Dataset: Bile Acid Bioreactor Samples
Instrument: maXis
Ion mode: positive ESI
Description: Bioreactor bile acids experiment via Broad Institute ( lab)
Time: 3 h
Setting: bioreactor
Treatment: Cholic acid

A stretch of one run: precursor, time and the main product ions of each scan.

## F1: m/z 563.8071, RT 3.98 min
155.082:13%; 171.151:12%; 199.108:26%; 199.143:21%; 215.138:12%; 217.136:14%; 229.152:21%; 230.116:100%; 245.114:30%; 261.161:16%; 263.137:34%; 264.141:12%; 289.155:27%; 302.152:10%; 337.227:14%; 344.181:34%; 365.219:22%; 455.257:17%

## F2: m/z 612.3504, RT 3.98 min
116.072:11%; 136.073:7%; 181.135:7%; 191.081:6%; 199.105:5%; 211.142:6%; 212.107:7%; 213.086:8%; 229.154:12%; 239.086:7%; 244.128:6%; 259.156:29%; 260.160:12%; 285.147:5%; 287.151:100%; 288.153:20%; 289.151:5%; 301.168:5%

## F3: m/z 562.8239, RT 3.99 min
171.149:36%; 172.150:8%; 199.109:20%; 199.143:46%; 227.102:57%; 228.106:7%; 229.116:9%; 229.155:13%; 230.116:15%; 245.116:43%; 247.129:12%; 263.139:8%; 326.173:11%; 342.185:14%; 344.183:100%; 345.187:15%; 427.268:8%; 455.266:28%

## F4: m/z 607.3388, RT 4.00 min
116.072:5%; 133.061:5%; 136.077:8%; 171.111:5%; 183.150:9%; 200.147:5%; 213.125:7%; 213.161:13%; 215.135:5%; 217.134:5%; 229.153:12%; 230.114:100%; 231.113:11%; 245.128:10%; 246.129:6%; 337.219:8%; 360.185:6%; 365.217:12%

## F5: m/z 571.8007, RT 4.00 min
171.149:92%; 199.106:29%; 199.144:78%; 213.087:13%; 227.103:49%; 229.155:23%; 230.115:74%; 245.124:14%; 305.147:13%; 326.172:16%; 337.221:19%; 342.179:13%; 344.183:65%; 365.223:15%; 455.264:13%; 474.746:100%; 475.247:65%; 475.746:19%

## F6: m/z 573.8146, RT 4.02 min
118.087:6%; 171.150:63%; 172.153:9%; 199.110:7%; 199.145:42%; 200.148:5%; 227.104:17%; 230.116:8%; 245.127:7%; 342.182:8%; 344.183:27%; 425.211:11%; 426.221:15%; 426.721:7%; 455.264:7%; 474.746:100%; 475.248:56%; 475.747:19%

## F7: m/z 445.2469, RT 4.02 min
136.075:100%; 137.078:10%; 155.083:20%; 183.151:7%; 217.133:23%; 229.155:82%; 230.158:9%; 235.145:54%; 236.147:9%; 245.127:27%; 246.130:13%; 252.133:8%; 263.139:18%; 286.176:34%; 337.225:8%; 383.229:55%; 384.231:8%; 399.203:39%

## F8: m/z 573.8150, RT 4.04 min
118.086:17%; 171.149:100%; 172.154:16%; 195.113:8%; 199.109:20%; 199.144:81%; 217.132:12%; 227.101:22%; 230.112:27%; 245.122:10%; 342.179:8%; 344.180:31%; 345.188:13%; 426.217:19%; 455.263:11%; 474.743:72%; 475.245:26%; 475.748:9%

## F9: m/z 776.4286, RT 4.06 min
86.096:4%; 230.115:4%; 244.125:8%; 245.112:100%; 246.122:9%; 296.203:4%; 303.164:4%; 326.209:3%; 331.166:7%; 344.178:4%; 373.166:7%; 395.266:5%; 583.317:10%; 585.329:3%; 626.343:9%; 707.421:10%; 725.421:28%; 726.413:11%

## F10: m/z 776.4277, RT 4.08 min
230.113:7%; 245.113:100%; 246.117:11%; 331.159:8%; 373.166:5%; 397.243:3%; 430.232:4%; 583.325:12%; 584.325:3%; 608.346:3%; 624.378:3%; 626.349:10%; 627.344:3%; 707.402:8%; 708.409:4%; 725.418:32%; 726.420:10%; 727.428:4%

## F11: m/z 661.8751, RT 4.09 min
86.096:3%; 217.128:3%; 227.105:3%; 229.155:4%; 230.110:9%; 242.151:3%; 245.113:100%; 246.117:14%; 342.176:3%; 355.160:4%; 356.144:3%; 397.243:11%; 455.265:6%; 456.274:3%; 496.314:10%; 497.326:4%; 583.326:12%; 584.324:5%

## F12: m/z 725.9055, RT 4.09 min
140.070:7%; 229.159:6%; 230.113:9%; 244.131:13%; 245.113:100%; 246.117:8%; 310.131:6%; 340.160:6%; 373.175:8%; 381.216:6%; 428.212:6%; 525.312:8%; 583.317:7%; 584.325:6%; 607.350:5%; 624.371:16%; 625.372:15%; 723.398:5%

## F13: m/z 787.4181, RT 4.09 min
148.058:12%; 186.122:9%; 217.109:6%; 230.114:39%; 244.127:9%; 245.112:100%; 284.127:8%; 296.197:11%; 331.163:27%; 332.160:9%; 344.187:9%; 356.153:11%; 398.245:7%; 583.316:14%; 656.318:7%; 707.399:8%; 725.413:22%; 726.423:11%

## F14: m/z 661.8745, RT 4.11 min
86.096:4%; 101.071:3%; 230.115:3%; 242.148:3%; 245.114:100%; 246.119:15%; 298.179:3%; 342.180:3%; 355.163:3%; 373.171:4%; 397.243:7%; 455.261:3%; 468.320:3%; 496.311:14%; 497.324:3%; 583.320:11%; 584.328:3%; 593.366:4%

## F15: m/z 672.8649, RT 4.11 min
171.114:13%; 197.126:10%; 199.104:10%; 229.154:26%; 230.112:19%; 230.160:16%; 244.126:27%; 245.113:100%; 296.200:10%; 298.175:26%; 299.180:12%; 326.203:13%; 397.239:22%; 473.278:53%; 474.275:29%; 475.274:10%; 496.317:16%; 583.326:17%

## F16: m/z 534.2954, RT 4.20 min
101.075:12%; 114.091:12%; 148.064:12%; 167.122:8%; 188.076:8%; 195.109:8%; 213.161:18%; 229.155:17%; 241.152:13%; 245.112:100%; 246.116:17%; 342.190:12%; 343.191:9%; 358.211:8%; 427.275:12%; 455.266:19%; 472.306:11%; 497.283:11%

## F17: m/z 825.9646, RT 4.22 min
227.102:6%; 230.111:7%; 244.132:6%; 331.167:7%; 344.182:100%; 345.184:18%; 346.181:5%; 395.261:5%; 454.229:6%; 472.250:5%; 626.354:11%; 627.342:4%; 628.356:5%; 697.429:6%; 707.396:20%; 708.408:7%; 725.418:61%; 726.412:22%

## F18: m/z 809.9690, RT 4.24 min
187.130:5%; 200.115:5%; 211.142:8%; 230.112:13%; 244.128:6%; 245.115:23%; 245.156:5%; 326.208:6%; 344.184:7%; 345.191:6%; 360.189:100%; 361.195:18%; 362.204:6%; 429.686:5%; 459.258:5%; 517.197:5%; 653.364:5%; 691.327:5%

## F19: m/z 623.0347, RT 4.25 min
289.944:7%; 331.954:10%; 351.962:8%; 353.957:5%; 373.965:5%; 393.970:22%; 395.967:5%; 413.978:13%; 415.972:16%; 455.988:20%; 457.986:8%; 475.994:20%; 477.989:33%; 478.984:5%; 540.006:100%; 541.008:10%; 558.015:29%; 623.031:95%

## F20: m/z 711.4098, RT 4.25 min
199.111:3%; 227.101:22%; 229.119:4%; 229.155:3%; 230.116:5%; 298.175:5%; 326.171:3%; 344.182:100%; 345.184:15%; 346.189:6%; 397.243:7%; 428.208:3%; 455.274:3%; 472.242:5%; 496.316:22%; 497.317:4%; 583.322:17%; 584.322:5%

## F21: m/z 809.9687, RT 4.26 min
101.067:4%; 126.094:5%; 135.001:5%; 146.081:5%; 166.083:5%; 186.119:4%; 214.117:4%; 230.114:6%; 263.138:13%; 264.151:7%; 344.181:5%; 360.189:100%; 361.196:19%; 362.205:5%; 404.184:4%; 427.181:5%; 459.267:7%; 474.232:6%

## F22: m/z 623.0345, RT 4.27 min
289.944:5%; 331.956:8%; 351.962:6%; 352.944:4%; 393.972:23%; 395.966:5%; 413.977:14%; 415.973:11%; 455.987:16%; 457.982:6%; 475.996:19%; 477.990:34%; 478.986:4%; 540.006:98%; 541.010:10%; 558.018:29%; 559.022:5%; 623.032:100%

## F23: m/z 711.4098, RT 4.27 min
199.107:5%; 227.104:22%; 229.123:4%; 230.110:9%; 298.174:6%; 326.172:3%; 344.181:100%; 345.188:19%; 346.186:3%; 397.245:10%; 398.247:5%; 437.200:3%; 496.318:14%; 497.319:4%; 583.322:9%; 584.321:5%; 585.337:3%; 711.409:4%

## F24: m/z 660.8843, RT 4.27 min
197.129:7%; 208.110:5%; 227.103:32%; 229.117:6%; 230.117:5%; 245.113:10%; 247.130:6%; 296.194:12%; 326.174:8%; 342.184:8%; 344.182:100%; 345.186:12%; 367.273:11%; 395.268:11%; 455.267:6%; 583.325:10%; 584.335:6%; 585.337:8%

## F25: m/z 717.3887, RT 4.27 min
169.133:7%; 229.152:9%; 230.109:6%; 245.113:100%; 246.119:17%; 344.187:13%; 381.219:5%; 382.212:8%; 409.205:13%; 455.264:6%; 496.312:8%; 508.273:33%; 509.282:14%; 583.327:25%; 584.322:13%; 607.343:23%; 608.335:7%; 609.354:6%

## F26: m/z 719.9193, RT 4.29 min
169.132:9%; 245.113:100%; 246.116:16%; 296.201:4%; 344.185:10%; 381.211:10%; 409.210:17%; 410.206:5%; 455.270:5%; 480.281:11%; 508.275:41%; 509.283:15%; 583.321:29%; 584.322:12%; 585.332:5%; 607.347:18%; 608.351:11%; 609.357:5%

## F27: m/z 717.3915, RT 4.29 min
169.136:4%; 245.113:100%; 246.116:11%; 310.141:3%; 342.181:4%; 381.213:7%; 409.207:27%; 410.211:6%; 455.262:6%; 456.270:3%; 480.280:6%; 481.288:3%; 508.275:36%; 509.279:13%; 583.323:25%; 584.324:8%; 607.345:19%; 608.347:6%

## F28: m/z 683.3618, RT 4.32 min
86.096:7%; 197.132:8%; 213.086:7%; 230.115:100%; 230.156:9%; 231.113:18%; 244.131:9%; 245.117:22%; 263.135:16%; 329.174:6%; 342.207:8%; 344.175:8%; 355.188:18%; 360.198:14%; 392.189:6%; 409.241:6%; 455.262:8%; 583.339:7%

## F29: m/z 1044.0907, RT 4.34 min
245.114:100%; 246.116:21%; 247.124:3%; 373.173:15%; 486.261:2%; 583.322:9%; 584.319:4%; 827.430:32%; 828.439:13%; 829.435:5%; 866.479:2%; 926.508:2%; 927.500:3%; 1026.548:2%

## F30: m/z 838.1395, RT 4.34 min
230.114:3%; 244.129:6%; 245.113:100%; 246.115:12%; 314.186:4%; 342.177:4%; 344.184:5%; 373.184:4%; 455.264:4%; 583.325:17%; 584.326:6%; 625.370:4%; 635.348:4%; 644.004:7%; 653.366:20%; 654.372:5%; 827.425:7%; 828.443:5%

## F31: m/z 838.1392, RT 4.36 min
229.154:3%; 245.112:100%; 246.120:7%; 342.173:3%; 373.175:3%; 453.252:3%; 455.261:4%; 540.276:3%; 583.321:21%; 584.321:5%; 585.334:3%; 635.350:3%; 638.345:4%; 644.005:3%; 653.366:18%; 654.369:11%; 655.357:3%; 827.424:6%

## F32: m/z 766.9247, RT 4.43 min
169.132:11%; 227.099:17%; 247.125:11%; 296.197:8%; 342.174:9%; 344.181:100%; 345.182:13%; 360.194:9%; 381.212:18%; 409.211:46%; 410.215:10%; 480.277:18%; 508.274:61%; 509.273:27%; 583.320:38%; 584.308:13%; 607.347:46%; 608.346:28%

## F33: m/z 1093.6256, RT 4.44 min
157.043:6%; 230.115:8%; 344.182:100%; 345.178:9%; 346.179:6%; 472.229:15%; 583.336:9%; 586.317:10%; 627.361:6%; 867.393:6%; 926.497:33%; 927.518:17%; 928.522:5%; 1025.561:10%

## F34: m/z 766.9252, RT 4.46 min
227.104:12%; 245.116:6%; 344.181:100%; 345.184:20%; 381.213:12%; 395.261:8%; 409.206:35%; 410.209:11%; 455.265:6%; 481.281:7%; 508.275:90%; 509.275:26%; 583.322:50%; 584.327:16%; 607.342:54%; 608.350:18%; 609.347:7%; 682.389:9%

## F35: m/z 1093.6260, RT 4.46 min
228.106:6%; 230.089:4%; 245.111:7%; 344.182:100%; 344.232:6%; 345.193:10%; 472.250:9%; 473.258:7%; 477.769:5%; 486.281:5%; 583.311:5%; 637.374:5%; 926.492:37%; 927.493:16%; 927.534:11%; 929.504:5%

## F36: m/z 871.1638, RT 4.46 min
227.103:27%; 230.111:6%; 245.112:12%; 332.139:6%; 344.183:100%; 345.188:14%; 454.228:12%; 455.274:6%; 456.281:6%; 472.238:6%; 583.326:24%; 584.324:7%; 585.336:9%; 635.359:6%; 653.354:24%; 654.321:6%; 654.369:19%; 725.419:6%

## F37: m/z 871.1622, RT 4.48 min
227.118:5%; 228.102:5%; 245.103:8%; 326.171:4%; 342.187:5%; 344.180:100%; 345.184:13%; 454.247:5%; 455.260:8%; 472.243:12%; 583.325:20%; 584.322:4%; 635.358:5%; 636.367:4%; 653.364:21%; 654.369:10%; 725.424:8%; 863.221:5%

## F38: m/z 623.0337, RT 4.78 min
289.942:7%; 331.951:12%; 351.959:7%; 353.958:6%; 373.963:4%; 393.972:23%; 395.968:4%; 413.978:13%; 415.973:15%; 455.989:19%; 457.981:6%; 475.993:23%; 477.990:39%; 478.986:6%; 540.006:100%; 541.013:9%; 558.017:33%; 623.033:95%

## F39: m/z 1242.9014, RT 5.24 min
355.264:4%; 373.273:20%; 374.276:4%; 391.285:4%; 426.321:94%; 427.325:28%; 428.326:4%; 431.275:5%; 799.575:3%; 817.581:100%; 818.584:56%; 819.585:16%; 820.594:3%; 834.607:50%; 835.610:26%; 836.612:8%; 839.563:16%; 840.564:2%

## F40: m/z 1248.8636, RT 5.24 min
373.275:7%; 374.278:4%; 426.319:19%; 427.322:15%; 428.324:6%; 431.276:55%; 432.280:15%; 817.577:5%; 818.586:18%; 819.591:14%; 820.594:7%; 835.608:5%; 836.614:8%; 837.617:3%; 839.564:100%; 840.568:54%; 841.569:15%; 842.570:3%

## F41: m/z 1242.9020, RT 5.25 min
355.266:6%; 373.273:20%; 374.277:6%; 391.283:4%; 426.321:100%; 427.324:36%; 428.327:5%; 431.274:9%; 799.578:4%; 817.581:79%; 818.585:52%; 819.588:14%; 820.605:3%; 834.609:45%; 835.608:22%; 836.620:8%; 839.568:14%; 840.573:3%

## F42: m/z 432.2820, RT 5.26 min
272.126:17%; 432.278:100%

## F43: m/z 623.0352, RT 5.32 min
204.972:4%; 289.943:5%; 331.956:8%; 351.957:8%; 353.958:5%; 393.971:20%; 395.972:6%; 413.975:14%; 415.971:14%; 455.988:24%; 457.982:6%; 475.995:27%; 477.989:35%; 478.992:6%; 540.006:100%; 541.009:11%; 558.015:32%; 623.032:90%

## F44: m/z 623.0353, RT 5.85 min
125.992:5%; 287.950:5%; 289.946:5%; 331.953:11%; 333.947:5%; 351.964:10%; 353.956:5%; 393.972:19%; 413.976:15%; 415.975:16%; 455.988:18%; 457.984:6%; 475.993:21%; 477.989:36%; 540.006:100%; 541.010:10%; 558.019:32%; 623.033:97%

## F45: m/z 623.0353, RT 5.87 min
289.942:7%; 331.954:11%; 351.962:10%; 352.944:4%; 353.958:6%; 373.963:4%; 393.969:25%; 413.980:11%; 415.974:12%; 455.987:19%; 457.982:8%; 475.995:21%; 477.988:41%; 478.978:4%; 540.006:100%; 541.009:12%; 558.016:32%; 623.033:97%

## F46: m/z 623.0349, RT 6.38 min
269.935:5%; 289.943:8%; 331.955:11%; 351.964:7%; 373.961:5%; 393.969:20%; 395.967:4%; 413.976:13%; 415.971:15%; 455.988:18%; 457.984:4%; 475.991:26%; 477.988:40%; 478.989:5%; 540.007:100%; 541.006:14%; 558.016:33%; 623.032:99%

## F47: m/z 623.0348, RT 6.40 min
289.942:9%; 331.950:8%; 333.947:4%; 351.960:9%; 393.972:23%; 395.968:4%; 413.978:14%; 415.972:14%; 455.987:20%; 457.980:8%; 475.992:19%; 477.988:38%; 478.989:5%; 540.006:100%; 541.009:11%; 558.019:30%; 559.018:5%; 623.031:94%

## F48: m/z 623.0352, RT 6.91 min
125.994:4%; 274.936:4%; 291.940:4%; 331.952:10%; 351.961:11%; 352.947:4%; 393.972:19%; 395.968:5%; 413.976:12%; 415.976:16%; 455.987:17%; 457.985:4%; 475.994:20%; 477.987:36%; 540.007:98%; 541.008:13%; 558.018:27%; 623.035:100%

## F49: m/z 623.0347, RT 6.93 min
289.940:6%; 331.952:9%; 333.954:4%; 351.961:5%; 393.972:17%; 395.965:4%; 413.978:12%; 415.971:12%; 455.988:20%; 457.981:7%; 475.993:19%; 477.989:38%; 478.991:5%; 540.006:93%; 541.009:9%; 558.017:31%; 559.022:5%; 623.033:100%

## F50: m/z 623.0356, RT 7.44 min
289.948:5%; 290.928:5%; 331.955:14%; 351.962:7%; 353.951:4%; 373.961:4%; 393.966:19%; 413.977:13%; 415.970:18%; 455.986:15%; 457.985:8%; 475.992:20%; 477.990:28%; 478.987:4%; 540.007:94%; 541.008:11%; 558.016:28%; 623.031:100%

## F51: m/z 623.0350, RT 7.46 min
125.992:6%; 269.939:6%; 289.941:6%; 311.947:5%; 331.953:13%; 333.949:6%; 351.963:12%; 393.971:26%; 413.977:15%; 415.976:15%; 455.989:23%; 475.996:29%; 477.989:40%; 478.987:5%; 540.007:96%; 541.010:14%; 558.018:36%; 623.033:100%

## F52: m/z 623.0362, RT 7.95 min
125.992:5%; 289.945:5%; 331.954:13%; 351.958:10%; 353.956:4%; 393.973:24%; 395.970:5%; 413.977:12%; 415.971:17%; 455.989:18%; 457.982:6%; 475.993:25%; 477.988:39%; 478.990:4%; 540.006:100%; 541.009:15%; 558.015:26%; 623.032:100%

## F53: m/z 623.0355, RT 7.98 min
269.938:5%; 289.951:5%; 331.954:9%; 349.967:4%; 351.960:8%; 353.957:5%; 354.947:5%; 393.970:21%; 413.980:15%; 415.974:12%; 455.986:15%; 457.983:9%; 475.992:22%; 477.988:36%; 540.006:89%; 541.010:14%; 558.016:32%; 623.031:100%

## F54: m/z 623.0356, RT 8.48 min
290.925:4%; 329.956:4%; 331.954:10%; 351.960:7%; 393.968:16%; 413.976:15%; 415.974:14%; 416.962:4%; 455.987:16%; 457.982:9%; 475.993:26%; 476.992:4%; 477.991:37%; 540.006:100%; 541.008:12%; 558.017:29%; 559.012:5%; 623.031:90%

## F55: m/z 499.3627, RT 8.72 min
376.848:3%; 499.362:100%

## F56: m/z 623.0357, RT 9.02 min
289.943:8%; 291.937:6%; 331.959:9%; 351.965:9%; 353.953:6%; 373.965:6%; 391.973:6%; 393.975:17%; 413.979:9%; 415.970:12%; 455.988:15%; 457.985:9%; 475.992:18%; 477.990:39%; 540.007:93%; 541.012:8%; 558.018:36%; 623.032:100%

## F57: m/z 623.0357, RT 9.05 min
125.993:6%; 331.953:5%; 351.960:8%; 353.953:6%; 373.964:7%; 393.971:21%; 413.975:15%; 415.976:10%; 455.986:18%; 457.991:5%; 475.990:20%; 477.989:48%; 478.994:6%; 540.006:100%; 541.009:11%; 558.015:28%; 559.013:7%; 623.031:97%

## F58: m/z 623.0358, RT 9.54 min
125.992:5%; 269.937:6%; 289.943:9%; 331.955:8%; 351.960:8%; 393.971:24%; 395.969:5%; 413.978:22%; 415.971:13%; 455.989:19%; 457.986:5%; 475.992:22%; 477.988:40%; 478.987:6%; 540.007:100%; 541.013:9%; 558.015:28%; 623.032:92%

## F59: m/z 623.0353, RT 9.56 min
125.994:4%; 289.941:5%; 331.955:8%; 351.961:6%; 353.958:7%; 393.972:23%; 395.965:4%; 413.978:14%; 415.974:11%; 455.986:19%; 457.984:6%; 475.994:13%; 477.989:43%; 478.989:5%; 540.005:96%; 541.010:9%; 558.016:26%; 623.032:100%

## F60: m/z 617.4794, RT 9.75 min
242.258:19%; 287.959:17%; 290.930:15%; 292.925:15%; 311.948:25%; 329.040:16%; 351.960:25%; 353.949:15%; 392.978:15%; 393.965:19%; 399.233:17%; 413.962:20%; 415.966:20%; 475.997:26%; 477.989:55%; 540.008:100%; 558.026:52%; 559.523:96%

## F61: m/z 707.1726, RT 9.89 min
225.041:8%; 255.056:5%; 267.090:5%; 300.062:6%; 301.062:5%; 304.022:7%; 355.068:8%; 356.072:16%; 356.423:5%; 357.068:14%; 360.029:7%; 361.023:12%; 362.036:7%; 375.082:5%; 430.081:7%; 431.077:7%; 448.120:5%; 707.167:100%

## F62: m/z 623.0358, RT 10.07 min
289.942:6%; 292.922:4%; 331.954:9%; 333.951:4%; 351.960:6%; 353.958:5%; 393.970:18%; 395.967:6%; 413.978:12%; 415.974:15%; 455.986:16%; 457.981:6%; 475.992:18%; 477.989:38%; 540.006:94%; 541.010:11%; 558.016:32%; 623.032:100%

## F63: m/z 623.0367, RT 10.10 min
289.943:5%; 290.927:5%; 291.941:4%; 331.952:9%; 351.957:8%; 353.956:4%; 393.971:19%; 413.976:13%; 415.972:12%; 455.986:18%; 457.976:6%; 475.995:20%; 477.988:34%; 478.986:4%; 540.006:98%; 541.008:12%; 558.015:28%; 623.032:100%

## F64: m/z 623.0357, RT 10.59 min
289.944:8%; 331.953:10%; 351.961:6%; 353.956:5%; 373.965:4%; 393.972:21%; 413.975:10%; 415.973:13%; 455.988:16%; 457.987:5%; 475.995:17%; 477.989:36%; 478.988:4%; 540.005:91%; 541.010:12%; 558.018:27%; 623.032:100%

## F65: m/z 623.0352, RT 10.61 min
125.991:5%; 331.953:10%; 351.960:8%; 353.954:5%; 373.964:4%; 393.971:20%; 413.978:10%; 415.975:14%; 455.987:18%; 457.986:6%; 475.994:22%; 477.989:38%; 478.983:5%; 540.006:100%; 541.010:12%; 558.017:33%; 559.016:4%; 623.033:92%

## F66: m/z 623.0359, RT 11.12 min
289.943:8%; 292.922:5%; 331.951:11%; 333.948:4%; 351.959:9%; 353.954:6%; 393.971:19%; 413.976:12%; 415.970:10%; 455.988:18%; 457.982:5%; 475.992:21%; 477.989:41%; 478.995:6%; 540.007:92%; 541.016:8%; 558.018:30%; 623.032:100%

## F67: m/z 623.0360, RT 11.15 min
269.936:5%; 289.941:6%; 290.927:5%; 331.951:7%; 351.958:7%; 373.967:5%; 393.971:21%; 413.977:15%; 415.971:11%; 455.989:15%; 457.983:8%; 475.992:18%; 477.990:30%; 478.990:6%; 540.007:98%; 541.011:14%; 558.018:27%; 623.031:100%

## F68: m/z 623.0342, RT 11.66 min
250.911:10%; 289.951:14%; 333.956:17%; 351.958:20%; 391.966:15%; 393.966:46%; 413.966:13%; 415.967:23%; 416.952:10%; 455.990:20%; 457.999:10%; 475.994:25%; 477.933:10%; 477.992:38%; 540.007:99%; 541.025:12%; 558.020:52%; 623.035:100%

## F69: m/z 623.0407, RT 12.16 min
90.979:30%; 125.997:24%; 162.049:25%; 176.070:41%; 196.040:24%; 226.955:49%; 290.922:36%; 308.119:26%; 455.996:32%; 457.002:30%; 477.990:42%; 540.002:100%; 558.013:32%; 623.048:47%

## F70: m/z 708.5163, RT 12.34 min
129.990:6%; 184.978:8%; 224.991:6%; 230.987:6%; 430.053:6%; 439.202:16%; 495.264:61%; 496.257:14%; 551.330:100%; 552.326:41%; 553.314:8%; 607.393:83%; 608.393:34%; 609.404:14%; 645.056:6%; 663.455:35%; 664.455:27%; 665.444:9%

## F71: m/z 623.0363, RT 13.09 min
188.014:30%; 213.011:26%; 226.950:65%; 287.951:46%; 296.932:24%; 318.898:32%; 349.972:29%; 352.961:24%; 393.970:43%; 395.971:26%; 453.218:28%; 477.984:32%; 479.006:25%; 539.998:100%; 558.027:37%; 602.023:35%; 623.029:58%

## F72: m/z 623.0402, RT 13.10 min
158.958:19%; 215.970:17%; 216.926:26%; 226.959:23%; 259.965:17%; 289.938:21%; 321.163:17%; 331.958:22%; 332.957:19%; 352.902:20%; 373.963:22%; 393.965:34%; 476.004:22%; 477.988:17%; 540.008:100%; 558.005:20%; 574.464:16%; 623.033:65%

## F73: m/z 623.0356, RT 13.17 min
216.921:23%; 226.950:13%; 244.927:9%; 291.940:9%; 393.971:26%; 411.973:10%; 413.975:7%; 415.976:16%; 416.947:7%; 435.975:7%; 455.999:21%; 457.982:10%; 475.993:17%; 477.987:34%; 540.004:83%; 541.018:11%; 558.007:22%; 623.030:100%

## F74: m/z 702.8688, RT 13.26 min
90.976:3%; 158.963:16%; 226.919:2%; 226.952:100%; 227.955:8%; 294.937:8%; 362.923:13%; 430.910:3%
